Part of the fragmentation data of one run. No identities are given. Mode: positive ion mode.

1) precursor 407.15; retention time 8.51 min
High (30-100%): 104.07,123.00,179.07,182.96,184.02,207.03,211.02,211.91,295.06
Mid (10-30%): 105.04,129.05,166.01,388.11,407.15

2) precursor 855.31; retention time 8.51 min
High (30-100%): 184.02,489.16,729.31,786.95,787.35,788.33,788.37,790.34,853.30
Mid (10-30%): 475.05,501.14,599.29,749.30,789.35

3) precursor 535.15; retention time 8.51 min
High (30-100%): 123.05,213.01,236.05,425.08,533.28,535.15
Mid (10-30%): 104.01,167.02,199.09,210.99,244.65,263.04,375.14,533.15

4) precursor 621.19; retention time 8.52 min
High (30-100%): 151.00,245.08,250.07,274.05,320.05,335.12,560.19,561.22,617.19,617.21,618.22,618.27,619.18,621.19

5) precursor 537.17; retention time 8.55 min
High (30-100%): 212.00,213.01,229.00,423.05,477.17,535.16,537.16
Mid (10-30%): 122.07,149.01,266.14,278.05,408.17,425.08,479.26

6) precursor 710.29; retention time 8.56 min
High (30-100%): 184.02
Mid (10-30%): 241.12,259.12
Low (0-10%): 114.58,117.03,121.06,194.62,254.16,258.14,272.17,309.30,388.20,530.28,557.30

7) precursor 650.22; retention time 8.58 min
High (30-100%): 121.07,168.03,280.06,423.77,568.24,590.21,646.20,650.22,650.31
Mid (10-30%): 179.00,209.08,219.04,647.25,648.36

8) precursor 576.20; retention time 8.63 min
High (30-100%): 133.04,186.03,207.07,251.01,371.15,382.14,463.09,464.08,515.15,518.66,542.39,573.23,574.24,576.20

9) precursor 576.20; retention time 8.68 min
High (30-100%): 188.04,330.14,517.30,573.30,574.15,574.23,576.20,576.30
Mid (10-30%): 123.04,226.88,376.13,541.18,566.09,573.24

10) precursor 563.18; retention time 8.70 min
High (30-100%): 197.02,504.19,560.21,563.18
Mid (10-30%): 179.02,236.05,239.02,336.04,391.08,402.15,448.12,482.25,503.17,561.22

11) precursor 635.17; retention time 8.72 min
High (30-100%): 251.01,632.21,635.17
Mid (10-30%): 121.03,205.02,209.01,233.01,252.02,266.06,269.02,325.07,575.18,576.18,633.22

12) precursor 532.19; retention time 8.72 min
High (30-100%): 532.19
Mid (10-30%): 58.20,108.05,136.97,227.02,256.02,256.18,315.15,391.17,461.21,463.17,526.56,532.35,532.51

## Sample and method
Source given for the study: Bryozoans and Tunicates
Instrument: maXis
Study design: Benthic interaction samples (mostly bryozoans and tunicates) were collected from ARMS plates in Moorea.
Preparation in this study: Extracted with ethyl acetate and methanol; UPLC-MS/MS on a Bruker maXis qTOF.
Extract: ethyl acetate and methanol
Method: UPLC-MS/MS qTOF maXis
Setting: ARMS plates, Moorea, Pacific Ocean
Dataset: Moorea Interactions 2014 UPLC-MS/MS qTOF Maxis
Keywords: Test complete submission
MassIVE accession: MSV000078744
